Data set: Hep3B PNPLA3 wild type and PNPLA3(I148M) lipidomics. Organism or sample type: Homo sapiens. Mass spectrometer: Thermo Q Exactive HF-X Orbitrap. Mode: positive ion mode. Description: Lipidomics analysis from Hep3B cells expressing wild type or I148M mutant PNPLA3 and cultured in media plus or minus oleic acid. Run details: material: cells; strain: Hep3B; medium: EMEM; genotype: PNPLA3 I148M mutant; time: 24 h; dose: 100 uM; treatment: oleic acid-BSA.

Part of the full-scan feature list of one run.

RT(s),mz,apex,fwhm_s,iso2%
1335,723.511,1.3e6,9,-
1335,313.289,1.2e6,5,-
1335,261.257,1.0e6,5,-
1335,951.906,9.2e5,12,-
1335,737.696,9.1e5,5,-
1335,205.195,7.5e5,4,-
1335,1397.230,6.9e5,6,-
1335,285.257,6.8e5,5,-
1335,942.884,6.5e5,4,-
1335,386.378,6.4e5,12,-
1335,207.211,6.2e5,5,-
1335,1628.529,6.1e5,5,-
1335,221.226,5.9e5,5,-
1335,255.211,5.8e5,4,-
1335,299.273,5.5e5,5,-
1335,327.304,5.4e5,5,-
1336,243.211,3.7e6,5,-
1336,257.226,3.3e6,5,-
1336,287.273,2.9e6,5,-
1336,259.242,2.5e6,5,-
1336,247.242,1.9e6,5,-
1336,273.257,1.8e6,5,-
1336,229.195,1.7e6,5,-
1336,371.435,1.7e6,5,-
1336,367.285,1.5e6,5,-
1336,201.164,1.4e6,5,-
1336,679.637,1.4e6,8,-
1336,219.211,1.3e6,5,-
1336,217.195,1.3e6,5,-
1336,256.263,9.1e5,191,-
1336,644.494,8.4e5,190,-
1336,245.226,8.2e5,5,-
1336,1390.323,7.1e5,7,-
1336,739.572,7.0e5,110,-
1336,1360.505,7.0e5,5,-
1336,1391.350,6.9e5,4,-
1336,717.594,6.8e5,5,-
1336,235.242,5.4e5,4,-
1336,743.641,5.3e5,32,-
1337,619.601,1.5e6,7,-
1337,620.606,1.1e6,5,-
1337,1027.911,9.1e5,171,-
1337,285.242,8.6e5,18,-
1337,725.608,7.4e5,41,-
1337,571.461,6.9e5,36,-
1338,892.868,4.9e6,5,31
1338,722.681,4.6e6,5,27
1338,1401.312,4.3e6,5,77
1338,1693.575,1.5e6,5,89
1338,1431.331,5.4e5,11,-
1339,922.879,7.1e6,5,21
1339,1019.897,5.5e6,5,24
1339,1064.957,4.0e6,5,36
1339,1070.968,2.2e6,5,37
1339,715.660,1.6e6,5,18
1339,1035.873,1.6e6,5,28
1339,1036.927,1.3e6,5,-
1339,1667.559,9.4e5,4,-
1339,1056.982,6.9e5,5,-
1339,753.651,5.1e5,4,-
1340,1041.957,4.4e6,6,24
1340,1453.341,1.4e6,4,82
1341,1038.941,4.3e6,8,-
1341,1349.280,3.0e6,4,52
1341,866.853,2.5e6,5,18
1341,593.587,1.4e6,5,-
1341,512.301,7.5e5,183,-
1341,605.549,6.1e5,4,-
1342,732.548,6.7e5,193,-
1342,314.324,5.7e5,30,-
1342,231.093,5.6e5,32,-
1342,1427.327,7.1e6,4,55
1342,779.668,1.7e6,5,-
1342,970.859,9.2e5,4,-
1342,1531.391,8.1e5,4,-
1342,795.641,5.2e5,4,-
1343,257.226,1.9e6,4,-
1343,215.179,1.6e6,4,-
1343,338.341,1.4e6,193,-
1343,313.143,1.3e6,178,-
1343,259.242,1.3e6,5,-
1343,420.318,1.0e6,13,-
1343,802.732,7.7e5,7,-
1343,1006.860,6.5e5,20,-
1343,848.770,6.4e5,176,-
1344,1306.238,4.6e6,5,51
1344,1328.218,3.2e6,5,64
1344,1980.836,1.5e6,5,107
1344,287.273,1.3e6,6,-
1344,1021.965,1.0e6,4,-
1344,219.650,7.2e5,4,-
1344,737.695,7.2e5,4,-
1344,219.761,5.2e5,4,-
1344,481.443,5.2e5,49,-
1345,273.185,1.3e6,22,-
1345,1641.543,1.1e6,6,85
1345,214.377,7.3e5,15,-
1346,1012.926,5.2e6,5,-
1346,689.644,3.5e6,7,14
1346,1044.952,3.2e6,5,31
1346,724.604,2.8e6,197,-
1346,383.367,2.3e6,8,-
1346,1009.855,2.2e6,5,39
1346,603.534,1.9e6,6,18
1346,998.080,7.2e5,7,-
1346,979.899,6.6e5,7,-
1346,1615.527,6.2e5,5,68
1346,1646.493,5.8e5,5,-
1347,704.630,1.7e6,191,-
1347,1363.296,1.6e6,8,58
1347,1030.967,1.4e6,8,22
1347,747.660,1.0e6,181,-
1347,1933.805,7.3e5,4,95
1347,971.704,5.1e5,7,-
1348,903.820,2.2e6,163,-
1348,577.519,2.1e6,5,-
1348,874.786,1.2e6,13,-
1348,1092.989,9.1e5,6,-
1348,932.901,8.3e5,5,-
1349,1018.937,4.5e6,5,29
1349,663.630,2.1e6,7,-
1349,1907.790,6.1e5,4,75
1350,1028.961,3.5e6,6,-
1351,800.727,4.1e6,12,-
1351,992.921,1.7e6,4,-
1351,906.885,1.3e6,5,-
1351,710.681,1.2e6,6,-
1351,878.812,6.9e5,97,-
1351,1404.331,6.8e5,4,-
1351,1377.313,6.7e5,4,63
1351,941.851,3.7e6,5,24
1351,957.825,1.2e6,5,29
1351,551.503,7.6e5,6,-
1352,826.743,4.1e6,5,21
1354,1172.959,6.7e5,5,37
1354,972.931,5.3e5,6,-
1355,1066.974,1.2e6,5,-
1355,760.689,6.9e5,12,-
1355,996.931,5.2e5,7,-
1356,1283.069,1.2e6,6,39
1358,998.892,1.2e6,5,58
1359,1007.901,6.8e5,8,26
1360,946.916,5.4e6,6,27
1360,750.712,2.4e6,6,-
1360,1483.391,8.5e5,4,70
1360,981.884,7.2e5,6,-
1360,1417.342,5.3e5,5,-
1362,1047.929,9.9e5,6,27
1362,1069.987,7.2e5,8,28
1362,986.883,5.8e5,159,-
1363,647.633,1.9e6,7,15
1363,1263.187,1.7e6,6,56
1363,920.900,7.1e6,7,21
1363,925.856,7.0e5,6,-
1364,950.911,5.0e6,6,21
1364,577.518,6.0e5,8,-
1364,1092.989,5.2e5,10,37
1365,1212.990,1.6e6,6,45
1366,780.722,1.2e6,6,-
1366,257.226,8.5e5,5,-
1366,752.713,7.6e5,9,-
1366,287.273,5.7e5,5,-
1366,247.242,5.3e5,5,-
1367,1436.310,3.0e6,5,72
1367,1076.015,2.0e6,5,34
1367,621.619,1.4e6,8,-
1367,1414.332,1.2e6,5,53
1367,243.211,1.1e6,5,-
1367,259.242,6.8e5,5,-
1367,215.179,6.3e5,5,-
1367,229.195,6.2e5,5,-
1368,894.884,2.8e6,5,20
1368,1483.391,9.8e5,6,76
1368,760.675,8.8e5,24,-
1369,776.728,2.2e6,6,18
1369,1457.375,2.2e6,6,81
1369,751.711,2.1e6,8,-
1370,750.712,2.4e6,6,-
1373,1021.913,1.8e6,7,28
1373,802.743,1.4e6,7,18
1373,1072.983,8.6e5,6,34
1373,1037.887,5.9e5,6,32
1373,1040.958,5.7e5,6,-
1374,995.898,2.4e6,8,29
1374,1046.969,1.2e6,7,29
1374,1011.868,6.2e5,8,47
1375,828.758,5.5e5,6,-
1378,1379.329,3.0e6,5,54
1378,698.681,8.2e5,6,-
1378,934.916,6.9e5,6,31
1378,1384.282,5.9e5,6,54
1379,969.883,1.6e6,7,26
1379,1020.952,6.8e5,6,-
1381,948.874,1.9e6,6,24
1381,649.592,1.1e6,6,-
1384,1030.975,9.9e5,12,-
1384,738.713,7.4e5,6,-
1384,1459.391,5.4e5,5,54
1387,1071.005,2.0e6,6,28
1389,1004.958,1.7e6,8,27
